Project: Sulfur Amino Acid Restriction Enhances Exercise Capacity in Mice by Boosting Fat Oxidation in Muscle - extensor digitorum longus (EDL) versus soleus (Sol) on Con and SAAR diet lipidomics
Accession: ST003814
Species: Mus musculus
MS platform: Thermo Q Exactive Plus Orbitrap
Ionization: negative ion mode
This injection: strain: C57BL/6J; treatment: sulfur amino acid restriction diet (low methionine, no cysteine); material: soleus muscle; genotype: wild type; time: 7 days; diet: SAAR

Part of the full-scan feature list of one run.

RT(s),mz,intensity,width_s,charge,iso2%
872,956.846,1.3e5,8,-,-
872,395.244,1.3e5,15,-,-
872,939.851,1.2e5,25,-,-
872,234.976,1.1e5,60,-,-
872,697.173,1.1e5,10,-,-
872,996.790,1.1e5,15,-,-
872,255.363,1.1e5,32,-,-
872,755.473,1.0e5,11,-,-
872,283.112,1.0e5,38,-,-
872,662.914,9.5e4,8,-,-
872,285.134,9.2e4,35,-,-
872,243.160,9.2e4,28,-,-
872,763.271,8.2e4,21,-,-
872,781.585,7.4e4,13,-,-
872,761.915,7.4e4,13,-,-
874,852.612,5.8e5,8,1,-
874,473.283,5.2e5,17,1,-
874,718.945,4.5e5,10,-,-
874,263.950,4.0e5,13,-,-
874,780.331,3.9e5,8,1,-
874,423.027,3.7e5,10,-,-
874,309.174,3.7e5,10,-,-
874,752.525,3.6e5,8,1,-
874,220.147,3.5e5,14,-,-
874,718.910,3.2e5,10,-,-
874,279.164,2.9e5,10,-,-
874,817.308,2.6e5,19,1,-
874,886.514,1.9e5,8,-,-
874,658.294,1.7e5,8,-,-
874,603.441,1.7e5,15,-,-
874,918.623,1.6e5,6,-,-
874,321.211,1.6e5,8,-,-
874,265.947,1.5e5,13,-,-
874,578.268,1.5e5,8,-,-
874,267.233,1.5e5,14,-,-
874,998.768,1.3e5,11,-,-
874,459.230,1.3e5,11,-,-
874,591.463,1.3e5,14,-,-
874,236.096,1.2e5,7,-,-
874,255.102,1.2e5,14,-,-
874,337.205,1.1e5,7,-,-
874,638.287,1.1e5,7,-,-
874,281.176,1.1e5,35,-,-
874,227.165,1.0e5,39,-,-
874,280.236,1.0e5,29,-,-
874,353.216,9.9e4,7,-,-
874,213.186,9.9e4,14,-,-
874,303.233,9.8e4,95,-,-
874,254.221,9.1e4,20,-,-
874,734.950,9.1e4,25,-,-
874,580.422,8.1e4,10,-,-
875,501.395,5.4e5,10,1,-
875,605.588,3.0e5,11,-,-
875,285.271,2.8e5,15,-,-
875,337.236,2.3e5,25,-,-
875,309.102,2.2e5,11,-,-
875,411.384,1.9e5,17,-,-
875,780.517,1.6e5,6,-,-
875,553.403,1.5e5,15,-,-
875,257.819,1.5e5,40,-,-
875,463.283,1.4e5,12,-,-
875,790.290,1.3e5,11,3,-
875,967.881,1.1e5,14,-,-
875,283.416,1.0e5,43,-,-
875,223.134,1.0e5,49,-,-
875,323.189,1.0e5,6,-,-
875,313.239,9.8e4,10,-,-
875,283.118,8.2e4,21,-,-
875,209.085,7.1e4,10,-,-
875,215.129,6.6e4,15,-,-
876,802.538,2.2e5,7,1,-
876,798.528,2.1e5,6,1,-
876,806.592,2.0e5,10,1,-
876,955.845,1.8e5,12,-,-
876,547.473,1.5e5,8,-,-
876,940.548,1.2e5,8,-,-
876,309.280,8.7e4,32,-,-
876,495.478,7.7e4,8,-,-
876,835.533,7.2e4,15,-,-
878,599.501,5.7e5,10,1,-
878,950.565,3.7e5,14,1,47
878,977.580,1.4e5,13,-,-
878,625.427,1.2e5,11,-,-
878,736.213,9.8e4,13,-,-
878,273.098,7.8e4,31,-,-
878,692.324,7.0e4,11,-,-
879,536.505,2.3e5,8,-,-
879,855.535,1.6e5,13,-,-
879,960.594,1.1e5,11,1,-
879,749.667,9.0e4,46,-,-
879,605.457,8.4e4,18,-,-
881,776.582,3.1e5,13,1,-
881,787.620,1.3e5,17,-,-
881,649.614,1.2e5,18,-,-
881,908.600,9.9e4,10,-,-
881,229.969,9.6e4,24,-,-
881,287.114,7.4e4,18,-,-
881,992.570,7.1e4,10,-,-
881,201.113,6.9e4,47,-,-
881,660.554,6.8e4,14,-,-
